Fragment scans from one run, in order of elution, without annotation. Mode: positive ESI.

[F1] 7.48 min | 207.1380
strong (>30%): 85.0285 123.1169 207.1381
medium (5-30%): 81.0701 95.0857 105.0699 107.0856 109.0650 109.1013 111.0805 119.0855 121.1013 123.0807 125.0597 133.1011 145.1013 147.0804 147.1169 149.0962 151.0755 161.0961 161.1326 165.1272 175.0756 189.0914 189.1276
weak (<5%): 91.0544 171.1166 179.1063

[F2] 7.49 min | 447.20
strong (>30%): 93.0700 95.0492 95.0856 105.0698 107.0856 109.0646 119.0856 121.0652 121.1014 133.1013 145.1012 147.0805 149.0962 151.0756 157.1014 161.0962 173.0957 177.0915 189.0912 199.1122 211.1121 215.1072 241.1230 253.1221 281.1529 295.1695 309.1479 323.1273 323.1632 337.1436 341.1406 369.1705 401.1958 411.1805 415.1794 429.1924

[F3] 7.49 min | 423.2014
strong (>30%): 107.0854 109.0649 119.0858 133.1013 171.1172 201.0911 211.1123 213.1274 215.1069 225.1285 229.1219 239.1074 241.1227 243.1385 253.1226 257.1166 267.1359 271.0945 271.1293 285.1104 285.1460 299.1255 299.1615 303.1206 313.1407 317.1367 327.1573 331.1200 331.1526 345.1307 345.1671 363.1416 373.1676 387.1822 391.1303 405.1955

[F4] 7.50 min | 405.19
strong (>30%): 405.1917
medium (5-30%): 105.0701 107.0853 119.0859 145.1010 157.1013 171.1170 173.0962 183.1165 189.0910 199.1115 211.1125 225.1275 229.1226 239.1075 239.1426 253.1237 267.1370 271.1326 281.1530 285.1488 295.1318 299.1273 299.1630 309.1483 313.1436 327.1229 327.1594 341.1750 345.1703 355.1558 359.1859 369.1675 373.1265 373.1693 387.1796

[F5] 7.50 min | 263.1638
strong (>30%): 263.1640
medium (5-30%): 119.0856 133.1012 147.0805 159.1170 161.0962 189.0911 203.1433 207.1017 245.1536
weak (<5%): 81.0700 83.0493 95.0493 105.0700 107.0856 109.0650 111.0440 121.0649 121.1012 135.0804 137.0962 143.0856 145.1013 157.1014 159.0807 161.1325 163.0754 173.1323 175.1117 175.1482 179.1068 185.1325 199.1480 203.1067 227.1433 245.1170

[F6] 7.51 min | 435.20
strong (>30%): 93.0698 105.0700 107.0855 109.0648 119.0856 145.1014 157.1009 161.0965 173.0965 195.1171 211.1118 223.1113 227.1066 237.1281 241.1226 251.1436 255.1375 269.1539 279.1370 283.1331 283.1690 297.1121 297.1479 311.1635 325.1434 329.1751 339.1590 343.1549 357.1326 357.1703 371.1848 375.1436 385.1682 403.1384 403.1842 417.1866

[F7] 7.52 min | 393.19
strong (>30%): 255.1373 269.1532 283.1325 297.1484 301.1427 315.1219 315.1587 361.1248 375.1834 393.1913
medium (5-30%): 157.1012 171.1167 185.0962 199.1115 203.1067 211.1122 213.0909 213.1277 215.1072 227.1076 227.1430 241.1229 245.1175 255.1016 259.1320 273.1129 273.1473 287.1281 287.1635 301.1063 329.1750 333.1696 343.1546 347.1868 357.1700 361.1679

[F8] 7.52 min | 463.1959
strong (>30%): 463.1977
medium (5-30%): 83.0493 93.0701 95.0856 97.0649 107.0854 119.0857 121.1012 123.0805 133.1011 145.1011 149.0960 161.0967 171.1169 173.0961 187.1120 211.1124 255.1372 265.1220 269.1167 279.1373 283.1331 297.1115 297.1482 307.1314 325.1432 339.1590 353.1396 367.1547 385.1638 413.1602 427.3028 431.1737 445.2255 447.3471 448.3496

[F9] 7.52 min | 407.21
strong (>30%): 157.1008 171.1166 183.1167 185.0961 185.1326 195.1166 197.1328 199.1118 213.1282 227.1074 239.1072 241.1233 255.1382 269.1174 283.1332 283.1696 287.1281 297.1122 297.1483 301.1434 311.1277 311.1645 315.1225 315.1594 329.1385 329.1751 343.1913 347.1496 357.1317 357.1717 361.1662 371.1877 375.1435 389.1509 389.2018 407.2077

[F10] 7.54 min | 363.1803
strong (>30%): 257.1531 285.1483 299.1639 345.1703 363.1801
medium (5-30%): 119.0856 145.1009 157.1016 169.1011 171.1171 173.0961 183.1167 187.1113 197.1322 199.1118 201.0903 211.1118 211.1479 213.1269 215.1079 225.1277 229.1220 239.1440 243.1016 243.1378 257.1172 267.1376 271.1329 271.1663 285.1125 303.1224 303.1593 313.1433 317.1750 327.1592 331.1546

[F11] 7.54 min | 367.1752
strong (>30%): 95.0855 109.0646 109.1012 119.0857 123.0807 145.1015 157.1011 159.1171 173.0968 173.1318 187.1118 201.1276 203.1065 205.1223 211.1119 215.1071 219.1016 229.0868 229.1222 233.1171 243.1382 247.0959 247.1327 257.1168 261.1493 271.1329 275.1278 289.1430 303.1586 307.1544 317.1380 321.1699 331.1539 335.1493 349.1652 367.1741

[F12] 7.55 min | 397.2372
strong (>30%): 397.2379
medium (5-30%): 105.0698 119.0858 121.1012 131.0856 133.1012 135.0804 143.0855 145.1014 147.0803 151.0754 157.1013 159.0806 159.1168 161.0962 165.0914 171.1169 177.0912 189.1274 199.1119 207.1381 213.1275 217.1225 227.1072 241.1232 379.2275
weak (<5%): 81.0701 107.0856 123.0805 171.0803 173.0962 173.1325 242.1304 287.1281 319.1543 347.1493

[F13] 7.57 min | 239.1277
strong (>30%): 83.0493 179.1068 197.1173 239.1277
medium (5-30%): 85.0285 107.0855 109.1013 111.0805 119.0855 121.1013 133.1013 135.0803 137.0960 139.0751 151.1119 153.0911 161.0964 165.0914 175.1122 181.0860 193.1223 207.1013 211.1320 221.1174 221.1527
weak (<5%): 93.0701 99.0442 105.0699 123.0806 125.0962 137.0598 141.0910 147.0806 147.1171 163.0760 179.0718

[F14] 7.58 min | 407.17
strong (>30%): 407.1692
medium (5-30%): 107.0852 133.1013 157.1015 171.1172 173.0960 187.1125 213.0915 215.1074 225.1272 227.1072 229.1221 241.1224 255.1386 259.1336 269.1182 269.1505 273.1489 283.1338 287.1284 297.1125 297.1491 301.1435 311.1639 315.1233 329.1390 329.1751 343.1914 347.1503 357.1711 361.1658 371.1865 375.1403 375.1820 389.1531 389.2053

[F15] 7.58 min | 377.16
strong (>30%): 377.1573
medium (5-30%): 133.1013 157.1010 171.1169 183.1165 197.0956 197.1325 199.1116 211.1119 215.1077 225.1282 229.1220 239.1071 239.1427 243.1371 253.1222 253.1586 257.1169 257.1536 267.1375 271.1330 281.1535 285.1119 285.1477 299.1270 299.1637 313.1790 317.1378 317.1749 327.1592 331.1900 341.1748 345.1335 345.1703 359.1550 359.1867

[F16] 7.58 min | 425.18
strong (>30%): 287.1277 425.1855
medium (5-30%): 83.0492 95.0491 109.0650 119.0856 133.1014 145.1015 157.1006 173.0968 199.1114 201.0909 213.0919 227.1068 229.1224 231.1017 241.1225 245.1170 255.1013 255.1382 259.1311 269.1174 273.1125 273.1460 301.1064 301.1432 305.1386 315.1226 315.1592 329.1412 329.1714 333.1331 347.1496 365.1605 375.1436 393.1530

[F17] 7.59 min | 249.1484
strong (>30%): 95.0492 249.1487
medium (5-30%): 83.0857 107.0855 111.0805 119.0856 133.1013 135.0804 145.1009 147.0804 153.0911 161.0964 161.1328 165.0551 171.1167 175.0753 175.1118 189.0908 189.1273 203.1065 203.1429 207.1377 231.1376
weak (<5%): 93.0700 105.0698 121.1015 147.1170 157.1016 165.0907 191.1064 231.1017

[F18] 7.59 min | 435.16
strong (>30%): 435.1561
medium (5-30%): 81.0701 93.0699 95.0491 105.0699 107.0856 109.0650 119.0856 133.1010 135.0802 145.1013 173.0957 195.1173 209.1329 229.1227 241.1223 269.1177 269.1523 279.1378 283.1327 283.1686 297.1479 311.1626 315.1593 339.1594 343.1546 357.1331 357.1703 371.1888 375.1815 385.1641 389.1967 399.1801 403.1360 403.1808 417.1903

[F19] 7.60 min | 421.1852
strong (>30%): 421.1861
medium (5-30%): 95.0855 109.0647 133.1011 135.0803 145.1018 157.1013 171.1165 199.1120 201.1278 227.1071 231.1020 241.1218 255.1383 259.1331 269.1170 269.1537 283.1324 297.1481 301.1432 311.1277 311.1634 315.1585 325.1427 325.1804 329.1379 329.1752 343.1547 343.1909 357.1707 361.1650 371.1472 375.1796 385.1630 389.1586 403.1706

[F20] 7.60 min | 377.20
strong (>30%): 157.1011 183.1168 197.0959 197.1327 201.0910 211.1124 215.1068 225.1272 239.1084 239.1433 253.1586 257.1171 257.1551 271.1326 271.1686 285.1486 299.1278 299.1640 313.1797 317.1389 327.1590 331.1576 331.1895 341.1748 345.1333 359.1473 359.1871 377.1966
medium (5-30%): 133.1013 145.1017 169.1015 171.1171 189.0906 199.1114 243.1367 281.1532

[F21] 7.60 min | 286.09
strong (>30%): 194.0496 250.1122
medium (5-30%): 182.0497 286.0934

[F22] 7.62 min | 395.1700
strong (>30%): 257.1176 317.1379 395.1684
medium (5-30%): 157.1009 171.1169 187.1122 197.0966 199.1115 201.0917 201.1275 211.1125 215.1074 225.1274 229.1226 239.1063 241.1222 243.1013 243.1382 257.1550 271.1325 275.1276 285.1115 285.1479 289.1434 299.1268 299.1636 303.1226 303.1581 317.1746 327.1599 335.1487 345.1332 345.1704 363.1432 377.1568 377.1975

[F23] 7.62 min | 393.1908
strong (>30%): 157.1013 185.0963 213.1280 227.1075 227.1435 241.1225 255.1024 255.1373 269.1530 273.1463 283.1303 287.1254 287.1613 297.1456 301.1406 315.1190 315.1564 329.1721 333.1670 343.1519 361.1234 361.1679 375.1812 393.1896
medium (5-30%): 95.0855 107.0855 133.1012 171.1168 173.0963 189.0916 199.1115 213.0916 273.1104 333.1310 347.1838 357.1673

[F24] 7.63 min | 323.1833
strong (>30%): 323.1829
medium (5-30%): 133.1010 157.1010 167.0684 175.1114 179.1051 187.1265 189.0910 203.1066 217.1226 231.1008 245.1172 245.1538 263.1269 277.1427 291.1222 291.1587 305.1377 305.1740
weak (<5%): 95.0856 119.0855 123.0805 143.0854 145.1011 151.0755 159.1165 161.0962 171.1168 173.1328 185.0962 199.1113 227.1071 231.1372 259.1691 273.1121 291.1952

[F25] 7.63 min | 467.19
strong (>30%): 447.3481 467.1954
medium (5-30%): 83.0493 95.0492 109.0649 119.0859 123.0804 133.1013 145.1014 147.0807 157.1014 175.0754 199.1119 201.0907 203.1070 211.1115 215.1070 227.1063 255.1011 255.1385 269.1165 283.1325 297.1118 311.1267 315.1231 329.1379 339.1234 343.1548 357.1333 357.1714 371.1479 371.1865 375.1439 389.1591 417.1549 435.1645

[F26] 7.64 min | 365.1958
strong (>30%): 119.0855 157.1014 159.1166 171.1170 173.0963 185.0961 199.1116 201.1275 213.1275 217.1228 219.1375 227.1069 241.1222 245.1173 259.1329 259.1690 269.1187 269.1532 273.1149 273.1442 277.1796 287.1280 287.1640 301.1791 305.1381 329.1748 333.1343 347.1490 347.1856 365.1963
medium (5-30%): 107.0855 185.1325 231.1739 301.1430 305.1744 319.1541

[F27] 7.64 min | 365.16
strong (>30%): 287.1277 347.1859 365.1576
medium (5-30%): 107.0858 145.1012 157.1011 171.1169 173.0963 185.0963 199.1118 203.1067 213.0919 213.1280 227.1069 241.1227 245.1176 255.1015 255.1376 259.1328 259.1695 269.1532 273.1117 273.1472 277.1801 283.1682 287.1638 301.1799 305.1380 305.1749 315.1284 315.1549 319.1541 319.1905 329.1747 333.1338 347.1487

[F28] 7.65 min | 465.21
strong (>30%): 93.0701 107.0857 109.0648 119.0858 123.0806 135.0808 157.1014 159.0807 173.0964 197.0961 203.1072 239.1430 253.1224 267.1012 267.1378 281.1539 285.1477 299.1263 309.1476 313.1070 313.1434 323.1645 327.1593 341.1388 341.1747 345.1348 355.1178 355.1545 369.1714 387.1430 387.1833 415.1761 429.1906 433.1471 433.1924 447.3466

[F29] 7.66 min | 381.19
strong (>30%): 119.0855 145.1011 157.1012 159.0803 161.0966 171.1165 173.0962 187.1119 201.0907 201.1275 215.1072 217.1229 229.0870 229.1226 243.1014 243.1378 257.1541 261.1110 271.0996 271.1328 275.1277 285.1478 289.1073 303.1222 303.1588 317.1383 317.1756 321.1350 321.1632 331.1170 331.1542 345.1702 349.1294 349.1622 363.1822 381.1910

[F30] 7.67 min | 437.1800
strong (>30%): 437.1794
medium (5-30%): 95.0493 105.0702 107.0858 109.0650 123.0808 157.1017 171.1172 173.0965 183.1175 197.1332 215.1073 227.1072 229.1230 253.1231 257.1172 267.1022 267.1398 271.1337 281.1536 285.1124 285.1493 295.1329 299.1277 313.1431 317.1383 327.1227 327.1599 331.1545 345.1354 359.1463 359.1878 377.1560 387.1829 405.1529 419.2095

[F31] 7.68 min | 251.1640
strong (>30%): 177.0911
medium (5-30%): 93.0699 95.0856 107.0856 109.0648 109.1013 121.0649 121.1012 123.0805 131.0856 133.1012 135.0804 137.0962 145.1012 149.0962 159.0806 173.0965 173.1326 187.1482 191.1068 191.1431 205.1589 215.1433 233.1536 251.1643
weak (<5%): 81.0700 119.0857 147.1169 149.0599

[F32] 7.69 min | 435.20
strong (>30%): 107.0857 109.0650 119.0857 121.1012 133.1014 135.0804 159.0807 161.0961 171.1171 183.1165 199.1119 211.1122 225.1284 227.1075 237.1282 241.1225 251.1433 255.1379 269.1173 269.1530 279.1371 283.1330 297.1489 311.1281 311.1640 315.1587 325.1427 329.1749 339.1598 343.1547 357.1700 371.1850 385.1650 403.1378 403.1833 417.1910

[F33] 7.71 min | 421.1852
strong (>30%): 421.1841
medium (5-30%): 93.0700 109.0648 119.0857 133.1013 145.1013 159.1171 173.0959 185.0961 189.0906 199.1121 211.1122 223.1118 227.1079 241.1221 243.1381 255.1378 265.1219 269.1183 269.1536 283.1326 297.1482 301.1430 311.1270 311.1642 315.1586 325.1430 329.1373 329.1749 343.1540 357.1700 361.1649 371.1476 389.1591 403.1701 403.2147

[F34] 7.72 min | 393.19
strong (>30%): 157.1007 227.1075 241.1223 255.1377 269.1524 297.1481 315.1583 333.1364 333.1642 361.1253 375.1807 393.1911
medium (5-30%): 159.1167 169.1010 199.1116 211.1115 213.0921 213.1270 231.1014 255.1005 259.1328 269.1219 273.1147 273.1435 283.1329 287.1284 287.1637 301.1073 301.1432 315.1218 319.1538 329.1746 343.1547 347.1864 357.1681 361.1661

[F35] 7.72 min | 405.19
strong (>30%): 405.1906
medium (5-30%): 95.0492 107.0857 135.0807 145.1014 157.1007 173.0963 183.1171 187.1122 197.1331 199.1119 211.1117 225.1277 239.1066 239.1435 253.1223 267.1011 267.1380 281.1534 285.1487 295.1318 299.1276 299.1635 309.1481 313.1069 313.1431 313.1792 327.1593 341.1399 345.1700 355.1548 359.1865 369.1704 373.1275 373.1677 387.1794

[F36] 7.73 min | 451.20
strong (>30%): 95.0493 109.0648 119.0855 123.0804 157.1012 161.0964 171.1169 183.1170 189.0910 211.1122 213.0909 215.1078 225.0910 227.1069 229.1227 239.1063 241.1219 253.1220 257.1168 267.1015 281.1168 295.1324 299.1274 313.1422 327.1593 341.1386 355.1536 355.1919 359.1498 373.1648 391.1738 405.1904 415.1736 419.1728 433.1857 447.3480

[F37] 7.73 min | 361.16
strong (>30%): 361.1632
medium (5-30%): 93.0699 107.0856 121.1013 135.0804 145.1015 149.0961 171.1166 185.0964 195.1169 197.1327 199.1121 209.1326 213.1276 223.1125 227.1070 237.1277 241.1221 255.1014 255.1385 269.1168 269.1536 283.1327 283.1689 287.1274 287.1644 297.1481 301.1435 301.1795 315.1585 315.1962 325.1440 325.1803 329.1378 343.1536 343.1917

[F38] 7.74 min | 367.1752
strong (>30%): 107.0855 119.0858 145.1014 157.1011 159.1172 173.0961 187.1120 201.0909 201.1274 215.1073 229.1223 233.1176 243.1388 247.1318 257.1165 261.1481 271.1328 275.1278 289.1436 303.1588 307.1531 317.1385 335.1483 349.1647 367.1737
medium (5-30%): 131.0859 133.1007 143.0861 161.0966 171.1168 191.1068 215.1420 229.0867 247.0957 271.1681 303.1223

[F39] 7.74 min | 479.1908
strong (>30%): 479.1886
medium (5-30%): 83.0493 95.0491 107.0855 109.0648 119.0858 123.0806 133.1014 135.0805 137.0601 147.0802 157.1016 167.0709 173.0964 175.1116 183.1172 187.1116 197.0967 211.1119 215.1068 229.1229 253.1225 271.1331 297.1474 309.1482 313.1423 337.1804 341.1384 355.1526 383.1857 401.1586 419.1682 447.1586 447.3475 448.3489
weak (<5%): 401.2020

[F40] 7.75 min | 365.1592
strong (>30%): 365.1576
medium (5-30%): 107.0856 147.0804 157.1013 159.1169 171.1168 175.1120 185.0964 187.1119 199.1119 203.1072 213.0916 213.1272 217.1217 227.1076 227.1429 231.1372 241.1223 241.1597 245.1168 255.1380 259.1328 269.1522 273.1132 273.1483 287.1276 287.1638 301.1428 301.1792 305.1380 315.1220 319.1536 329.1744 333.1338 347.1482 347.1858

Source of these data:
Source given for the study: environmental samples
Instrument: Q Exactive
Study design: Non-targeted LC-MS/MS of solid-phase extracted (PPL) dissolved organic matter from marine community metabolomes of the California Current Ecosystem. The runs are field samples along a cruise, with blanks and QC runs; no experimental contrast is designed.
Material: seawater dissolved organic matter
Extract: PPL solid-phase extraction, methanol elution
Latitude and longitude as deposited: 34.85 N, 121.42 W
Method: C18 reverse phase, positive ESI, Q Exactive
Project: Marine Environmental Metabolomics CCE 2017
